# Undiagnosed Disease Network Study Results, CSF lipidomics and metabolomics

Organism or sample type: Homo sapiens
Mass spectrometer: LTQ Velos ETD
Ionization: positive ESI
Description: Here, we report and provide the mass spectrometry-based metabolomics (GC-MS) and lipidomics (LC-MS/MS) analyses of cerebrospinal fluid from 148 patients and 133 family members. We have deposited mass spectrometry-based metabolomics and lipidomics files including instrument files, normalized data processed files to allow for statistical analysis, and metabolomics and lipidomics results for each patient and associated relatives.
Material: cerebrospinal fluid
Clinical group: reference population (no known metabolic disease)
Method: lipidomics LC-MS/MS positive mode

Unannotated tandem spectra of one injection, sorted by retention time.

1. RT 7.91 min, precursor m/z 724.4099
mz: [175.1173,219.0744,241.1749,313.2547,367.0988,376.3468,422.3089,448.4219,473.1059,515.7100,536.2371,573.4751,621.0285,626.3108,637.0820,638.3682,659.4269,663.6066,668.2256,678.1130,679.2981,691.6262,692.2729,695.1279,705.7789,706.5865,707.5243,708.9088]
y: [0.10,0.19,0.08,0.14,0.09,0.14,0.15,0.16,0.22,0.12,0.20,0.08,0.11,0.10,0.35,0.78,0.30,0.09,0.14,0.09,0.10,0.09,0.18,0.38,0.25,1.00,0.68,0.12]

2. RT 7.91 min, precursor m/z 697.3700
mz: [104.9728,196.7693,228.9340,229.8370,230.1635,245.8878,254.3081,263.1628,280.9244,311.1639,379.7073,497.3012,510.5148,525.1614,571.4871,637.3121,659.2894]
y: [0.07,0.09,0.07,0.09,0.09,0.08,0.08,0.07,0.07,0.08,0.09,0.08,0.09,0.17,0.07,0.13,1.00]

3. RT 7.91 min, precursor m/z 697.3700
mz: [637.3224,638.3271,641.3529,659.3346,660.3281,688.4531]
y: [1.00,0.09,0.02,0.31,0.12,0.12]

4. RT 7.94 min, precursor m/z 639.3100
mz: [337.0251,338.0279,339.0298,393.0876,394.0907,395.0926,471.1245,525.1720,526.1841,527.1872,582.2476,583.2503,639.3137]
y: [0.03,0.03,0.02,0.04,0.08,0.07,0.03,0.03,0.15,0.32,0.24,1.00,0.15]

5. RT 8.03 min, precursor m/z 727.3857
mz: [98.0137,109.0069,115.0095,137.9335,143.1025,144.0050,172.8642,199.1879,225.9064,313.1194,369.1831,405.6528,427.1738,525.1588,526.1684,550.2681,557.2106,581.2335,612.7902,613.2704,669.3333,727.3794]
y: [0.03,0.03,0.03,0.02,0.03,0.02,0.02,0.03,0.04,0.04,0.38,0.03,0.03,0.05,0.04,0.03,0.13,0.04,0.03,0.76,1.00,0.06]

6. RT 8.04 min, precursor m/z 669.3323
mz: [181.0267,189.0318,227.0479,245.0947,283.1104,313.1212,339.1732,353.1888,369.1841,370.1869,383.1997,501.1461,557.2081,558.2100,613.2712,614.2780,669.3346]
y: [0.17,0.03,0.03,0.07,0.12,0.30,0.03,0.02,1.00,0.03,0.04,0.04,0.54,0.02,0.95,0.04,0.45]

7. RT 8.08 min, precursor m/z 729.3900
mz: [186.1239,369.1837,370.1858,371.1893,437.9187,453.3238,478.3310,478.5177,481.6841,533.6426,558.2130,559.2139,613.2696,614.2739,615.2774,669.3315,670.3361,671.3394,718.1831]
y: [0.04,0.20,0.19,0.05,0.06,0.04,0.05,0.04,0.04,0.04,0.17,0.12,0.18,0.70,0.27,0.10,1.00,0.53,0.05]

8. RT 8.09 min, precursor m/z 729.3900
mz: [669.3973,670.3497,671.3438]
y: [0.19,1.00,0.21]

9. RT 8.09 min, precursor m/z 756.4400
mz: [133.0861,206.9197,250.8256,259.8532,305.7999,345.3243,369.1841,448.3903,500.2942,500.3237,557.2183,613.2706,627.8259,669.3337,714.9385,756.4385]
y: [0.04,0.03,0.03,0.02,0.03,0.03,0.12,0.03,0.03,0.03,0.06,0.38,0.03,1.00,0.03,0.14]

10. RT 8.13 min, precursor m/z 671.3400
mz: [181.0265,182.0299,189.0316,227.0472,245.0944,246.0975,283.1100,284.1135,285.1151,313.1207,314.1241,315.1263,340.1761,354.1919,369.1837,370.1867,371.1894,383.1983,384.2016,502.1486,557.2080,558.2112,559.2138,613.2700,614.2740,615.2764,671.3391]
y: [0.26,0.07,0.04,0.03,0.08,0.05,0.12,0.08,0.03,0.28,0.24,0.08,0.03,0.03,0.67,0.97,0.33,0.02,0.03,0.03,0.15,0.57,0.36,0.11,1.00,0.76,0.40]

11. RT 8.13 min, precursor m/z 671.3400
mz: [369.2611,370.2409,558.2901,559.2543,613.6833,614.3954,615.2310]
y: [0.04,0.06,0.05,0.02,0.20,1.00,0.44]

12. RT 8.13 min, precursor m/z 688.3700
mz: [104.9749,110.0091,133.0864,151.9286,174.9112,178.8556,184.0736,226.9776,236.0519,249.7833,255.8472,365.0546,436.8544,558.3982,608.5490]
y: [0.19,0.16,0.20,0.16,0.21,0.15,1.00,0.14,0.17,0.17,0.14,0.18,0.19,0.19,0.15]

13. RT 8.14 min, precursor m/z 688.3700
mz: [470.1877,471.1986,645.5453,653.5390,671.3458]
y: [0.02,0.03,0.03,0.02,1.00]

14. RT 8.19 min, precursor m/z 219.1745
mz: [107.0620,109.1425,119.1019,125.1011,135.1631,147.1212,150.1274,159.1356,163.1715,177.9512,191.2049,201.1891,203.1909,216.9263,219.1713]
y: [0.02,0.03,0.01,0.01,0.11,0.01,0.01,0.05,0.06,0.01,0.01,0.05,0.12,0.01,1.00]

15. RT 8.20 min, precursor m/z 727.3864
mz: [93.9143,277.1872,306.0485,369.1834,393.2580,419.8395,443.9581,476.5712,502.9388,557.2039,573.8167,613.2711,669.3339]
y: [0.05,0.05,0.05,0.32,0.05,0.05,0.06,0.05,0.05,0.19,0.05,0.75,1.00]

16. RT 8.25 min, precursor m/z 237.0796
mz: [97.1253,104.1182,105.1140,121.1132,135.0959,137.1643,149.1383,151.1882,153.0534,158.8321,167.0536,169.1242,175.1035,177.2065,179.1399,181.1763,191.0528,195.2047,205.1485,219.2062,220.1698,237.0824]
y: [0.01,0.08,0.02,0.06,0.05,0.06,0.02,0.02,0.02,0.02,0.03,0.01,0.01,0.04,0.08,0.04,0.03,0.04,0.02,0.60,0.05,1.00]

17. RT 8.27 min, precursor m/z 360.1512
mz: [99.1216,119.0109,123.1378,133.0932,150.0637,155.0696,193.2450,237.2164,255.2744,283.2319,287.2407,299.9247,300.9066,302.1778,304.3435,311.1224,315.2641,316.2497,324.2324,325.2805,328.2648,342.3679,343.1960,345.1832]
y: [0.03,0.03,0.03,0.05,0.13,0.02,0.03,0.05,0.03,0.05,0.08,0.08,0.04,0.03,0.03,0.38,0.03,0.03,0.04,0.10,0.08,0.26,1.00,0.03]

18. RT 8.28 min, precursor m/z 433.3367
mz: [133.0845,133.1086,134.0907,136.1064,162.1111,163.0952,163.1173,164.1011,173.0791,190.1061,191.1123,192.0964,204.0996,205.1058,206.1119,223.1387,372.3102,373.3165,414.3204,415.3294]
y: [0.03,0.06,0.04,0.04,0.19,0.04,0.64,0.04,0.02,0.03,0.08,0.04,0.06,1.00,0.95,0.61,0.06,0.23,0.03,0.04]

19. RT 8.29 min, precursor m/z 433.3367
mz: [163.1248,205.1327,206.1273,223.1505,372.3704,373.3360,400.3688,401.3275,414.3719,415.3891]
y: [0.02,0.15,0.11,1.00,0.05,0.14,0.22,0.61,0.10,0.19]

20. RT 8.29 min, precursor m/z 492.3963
mz: [113.0605,150.0973,184.2285,211.1110,281.8146,433.2722,449.7353,470.9670]
y: [0.29,0.25,0.26,0.29,0.31,1.00,0.28,0.29]

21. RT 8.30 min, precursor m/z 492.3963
mz: [99.0411,175.0718,239.1145,251.0717,275.0428,295.2190,334.9518,362.0893,398.0977,403.2871,404.3037,407.1389,417.4000,420.1120,429.3348,431.3728,432.4752,433.2428,434.2366,441.4560,446.4120,447.2996,448.2909,456.3329,457.3163,473.3226,474.3696,475.3041]
y: [0.07,0.09,0.13,0.07,0.16,0.08,0.11,0.09,0.09,0.10,0.12,0.15,0.13,0.11,0.09,0.22,0.28,0.55,0.50,0.07,0.14,0.44,0.10,0.25,0.20,0.44,0.73,1.00]

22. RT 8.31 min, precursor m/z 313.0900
mz: [91.0384,92.8872,107.0525,109.0495,119.9631,123.0433,165.1499,207.0328,208.0325,209.0293,211.0085,223.0280,224.0282,225.0421,226.0435,226.9979,227.0400,241.0386,242.0388,243.0348,272.9356,293.3217]
y: [0.07,0.03,0.19,0.04,0.03,0.03,0.03,0.22,0.22,0.34,0.08,0.20,0.21,0.60,0.57,0.03,1.00,0.31,0.35,0.53,0.02,0.03]

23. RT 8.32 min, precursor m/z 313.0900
mz: [85.0865,137.1241,168.9808,171.0705,181.0422,183.1864,207.1355,208.0838,209.0906,211.0894,223.0464,225.1534,227.1233,229.2688,239.2901,241.0809,242.9793,253.1337,255.0959,257.2353,263.2289,267.3358,271.2513,277.2245,281.2472,283.1700,295.1676,299.2023]
y: [0.61,0.03,0.05,0.03,0.13,0.10,0.07,0.06,0.23,0.22,0.07,0.36,0.04,0.07,0.05,0.04,0.05,0.17,0.06,0.06,0.16,0.07,0.25,0.06,1.00,0.05,0.43,0.30]

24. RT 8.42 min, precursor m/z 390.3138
mz: [319.2925,336.3229,337.2834,354.3183,372.2361]
y: [0.03,1.00,0.02,0.48,0.37]

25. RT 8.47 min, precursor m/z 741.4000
mz: [283.2640,369.1832,571.2235,599.2535,627.2851,655.3188,683.3484,684.3494,741.4068]
y: [0.03,0.14,0.04,0.05,0.42,0.02,1.00,0.04,0.18]

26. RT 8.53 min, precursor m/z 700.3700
mz: [189.1158,245.1369,371.2516,401.2339,626.5529,640.3822,645.3377,664.5408,668.5642,682.3447,683.3959]
y: [0.02,0.03,0.03,1.00,0.03,0.03,0.07,0.03,0.03,0.16,0.52]

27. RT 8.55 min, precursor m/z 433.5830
mz: [114.0664,133.0834,133.1084]
y: [0.04,1.00,0.49]

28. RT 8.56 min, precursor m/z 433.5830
mz: [133.0950,134.0793,223.0890,401.3348,416.2397]
y: [1.00,0.02,0.02,0.02,0.04]

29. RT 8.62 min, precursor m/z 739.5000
mz: [170.0565,219.1748,303.1670,388.2243,521.3345,548.2727,697.2662,721.2638,721.4912,722.2587,739.5018]
y: [0.03,0.11,0.04,0.01,0.14,0.01,0.01,0.01,0.01,0.03,1.00]

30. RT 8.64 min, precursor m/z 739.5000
mz: [170.1014,203.1294,219.1713,220.1593,303.1541,304.2133,388.1637,521.3422,522.3400,655.4154,679.4645,681.3284,683.4689,697.3882,698.2598,721.4617,722.3813,723.3607,731.0955]
y: [0.03,0.04,0.38,0.04,0.16,0.02,0.03,1.00,0.30,0.02,0.06,0.02,0.02,0.07,0.03,0.10,0.14,0.05,0.02]

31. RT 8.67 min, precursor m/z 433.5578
mz: [114.0664,133.0833]
y: [0.04,1.00]

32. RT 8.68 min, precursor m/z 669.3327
mz: [181.0268,189.0319,227.0480,245.0949,283.1105,313.1214,314.1250,339.1736,353.1893,369.1843,370.1874,383.2000,501.1466,557.2086,558.2122,613.2717,614.2759,669.3351]
y: [0.21,0.04,0.04,0.08,0.14,0.34,0.04,0.03,0.03,1.00,0.15,0.04,0.04,0.53,0.11,0.86,0.21,0.37]

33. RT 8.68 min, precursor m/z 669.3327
mz: [369.3387,557.3018,613.3399,614.1600]
y: [0.12,0.11,1.00,0.05]

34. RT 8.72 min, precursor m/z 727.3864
mz: [183.0826,208.9760,354.9683,385.3017,419.8588,440.5146,454.5450,497.3635,539.1784,579.3679,586.1816,633.5023,642.2214,649.5203,653.1591,661.3647,666.6080,667.5027,668.1777,669.3804,670.0864,671.3333,691.5264,695.2680,701.4486,709.3607,710.1326,710.7949]
y: [0.04,0.03,0.04,0.06,0.04,0.03,0.04,0.03,0.03,0.03,0.05,0.03,0.07,0.05,0.04,0.03,0.11,0.08,0.08,1.00,0.05,0.14,0.10,0.03,0.12,0.27,0.11,0.05]

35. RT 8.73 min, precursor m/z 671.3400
mz: [181.0266,182.0300,189.0318,197.0581,227.0477,245.0945,246.0979,283.1101,284.1135,313.1210,314.1244,315.1264,340.1765,363.1733,369.1840,370.1870,371.1896,384.2027,419.2361,502.1488,557.2082,558.2117,559.2141,575.3511,613.2703,614.2744,615.2767,671.3396]
y: [0.26,0.05,0.04,0.04,0.03,0.08,0.05,0.11,0.09,0.26,0.23,0.06,0.03,0.07,0.67,0.90,0.31,0.03,0.04,0.04,0.15,0.57,0.32,0.04,0.12,1.00,0.70,0.36]

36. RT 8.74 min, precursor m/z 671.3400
mz: [369.2729,370.2603,558.2979,613.7359,614.4016,615.2015]
y: [0.04,0.05,0.05,0.24,1.00,0.27]

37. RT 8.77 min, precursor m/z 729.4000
mz: [613.4526,669.3712,670.4561,671.3885]
y: [0.03,0.13,0.15,1.00]

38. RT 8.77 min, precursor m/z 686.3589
mz: [329.3552,343.3237,419.3435,430.1373,431.1408,459.3692,477.3859,496.3568,558.2300,588.3641,601.2673,604.7092,625.6025,626.7008,627.5037,628.8240,630.4012,631.3696,641.2070,650.7794,651.4764,666.8902,668.1907,669.4918,671.0220]
y: [0.02,0.02,0.02,0.02,0.03,0.06,0.05,0.03,0.02,0.02,0.03,0.02,0.03,0.07,0.03,0.04,0.04,0.02,0.07,0.02,0.07,0.04,0.18,1.00,0.03]

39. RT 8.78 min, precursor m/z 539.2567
mz: [131.0825,141.0702,159.0936,175.0228,231.0571,253.1144,287.2044,483.2064]
y: [0.05,0.02,0.47,0.16,0.33,0.16,0.03,1.00]

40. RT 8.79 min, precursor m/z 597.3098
mz: [91.0622,99.0036,219.1750,295.1972,331.1319,428.6692,441.3962]
y: [0.43,0.36,0.94,1.00,0.78,0.48,0.51]

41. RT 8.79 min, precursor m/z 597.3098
mz: [283.2522,295.1604,341.1752,353.1668,365.2256,387.2659,407.1188,439.4051,451.2141,467.2578,493.4018,497.3097,503.2144,507.3853,509.3146,521.2466,523.2053,536.3974,537.2811,538.3363,539.2946,553.3187,561.3510,564.5434,565.5132,578.5498,579.3995,580.4743]
y: [0.08,0.13,0.06,0.08,0.06,0.17,0.05,0.05,0.05,0.08,0.05,0.05,0.05,0.06,0.07,0.10,0.09,0.10,0.27,0.06,0.22,0.11,0.13,0.22,0.11,0.37,1.00,0.18]

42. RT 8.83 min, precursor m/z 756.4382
mz: [283.3132,475.2416,538.2380,599.7516,613.3346,656.7065,657.7816,658.5677,669.3349,670.5997,671.4293,682.4158,693.0310,696.1021,697.6137,698.5224,699.4659,700.5060,707.2925,707.9100,713.5516,721.3799,724.4473,737.4699,738.5203,739.5598,747.4318,748.1445]
y: [0.04,0.03,0.14,0.03,0.10,0.05,0.03,0.06,1.00,0.04,0.14,0.03,0.03,0.12,0.10,0.13,0.04,0.03,0.06,0.05,0.40,0.04,0.04,0.09,0.12,0.08,0.04,0.03]

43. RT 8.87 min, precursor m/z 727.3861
mz: [180.0480,351.3602,471.0056,473.1982,481.4405,483.3959,509.3221,525.4044,527.2902,542.3922,553.1936,575.3922,586.6959,596.3224,623.6938,625.4402,629.1336,651.5671,667.4039,668.3807,669.4416,681.3871,682.9132,687.4535,691.2653,700.1127,709.4469,727.3796]
y: [0.02,0.04,0.10,0.05,0.04,0.05,0.03,0.14,0.07,0.03,0.06,0.04,0.05,0.08,0.08,0.08,0.03,0.07,0.23,0.04,1.00,0.08,0.12,0.02,0.06,0.05,0.14,0.38]

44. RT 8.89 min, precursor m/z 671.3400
mz: [181.0266,182.0300,183.0308,189.0319,227.0473,245.0949,246.0982,283.1102,284.1133,285.1162,313.1208,314.1242,315.1259,354.1922,363.1735,369.1837,370.1868,371.1893,384.2030,502.1511,503.1529,557.2067,558.2120,559.2137,613.2693,614.2740,615.2766,671.3378]
y: [0.22,0.05,0.03,0.03,0.03,0.07,0.04,0.09,0.07,0.03,0.19,0.21,0.11,0.02,0.02,0.49,0.74,0.42,0.02,0.03,0.02,0.09,0.36,0.46,0.05,0.59,1.00,0.52]

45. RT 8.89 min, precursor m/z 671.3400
mz: [369.1948,370.1909,371.2138,558.2413,559.3098,575.3492,593.3478,613.3339,614.3438,615.2946,639.3845,653.4504,654.5135]
y: [0.03,0.05,0.02,0.03,0.05,0.04,0.07,0.07,0.60,1.00,0.05,0.06,0.06]

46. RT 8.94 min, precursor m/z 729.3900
mz: [93.0240,94.9602,166.1064,246.1039,293.8379,371.1652,372.1656,372.2833,465.1945,521.3750,545.3835,580.7658,614.2719,631.1443,636.9913,669.3636,682.6578]
y: [0.34,0.33,0.34,0.36,0.33,1.00,0.50,0.36,0.34,0.40,0.56,0.37,0.73,0.33,0.36,0.38,0.38]

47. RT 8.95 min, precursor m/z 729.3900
mz: [403.3979,473.3357,483.3166,541.3694,599.4395,601.4906,617.5071,629.3511,635.5285,641.5502,644.2947,645.2858,653.6394,655.4804,667.5394,669.4053,670.3913,671.4031,684.5016,685.5833,687.4919,691.4182,693.2930,697.4955,698.9340,710.7836,711.5660,712.6722]
y: [0.09,0.23,0.09,0.08,0.13,0.07,0.09,0.07,0.08,0.10,0.21,0.09,0.12,0.14,0.10,0.88,0.43,1.00,0.07,0.15,0.14,0.09,0.18,0.08,0.08,0.15,0.72,0.39]

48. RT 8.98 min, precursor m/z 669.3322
mz: [181.0265,189.0314,195.0424,227.0477,241.0632,245.0945,283.1099,313.1208,339.1726,353.1885,369.1835,383.1998,501.1462,557.2072,613.2702,669.3284]
y: [0.17,0.03,0.08,0.03,0.02,0.06,0.11,0.29,0.03,0.02,1.00,0.03,0.04,0.55,0.96,0.37]

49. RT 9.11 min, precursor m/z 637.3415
mz: [165.0316,229.0996,239.0840,241.0633,297.1258,337.0249,353.1886,393.0876,525.1625,525.2281,581.2167,581.2888,637.3447]
y: [0.14,0.02,0.02,0.08,0.12,0.03,1.00,0.07,0.11,0.21,0.21,0.83,0.97]

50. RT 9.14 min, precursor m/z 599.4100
mz: [94.8804,133.0862,146.9813,163.1109,177.1111,209.0687,219.1747,220.1781,221.1811,270.0718,350.0211,367.6787,467.2807,511.9340,530.9638,543.1927,547.8029,572.1470]
y: [0.02,0.14,0.05,0.03,0.04,0.03,0.89,1.00,0.36,0.03,0.03,0.03,0.03,0.03,0.03,0.09,0.03,0.03]

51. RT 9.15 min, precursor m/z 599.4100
mz: [219.1534,220.1304,221.1059,525.3384,526.3058,539.2201,580.1125,581.3189,582.2717]
y: [0.86,1.00,0.35,0.05,0.07,0.03,0.03,0.29,0.41]
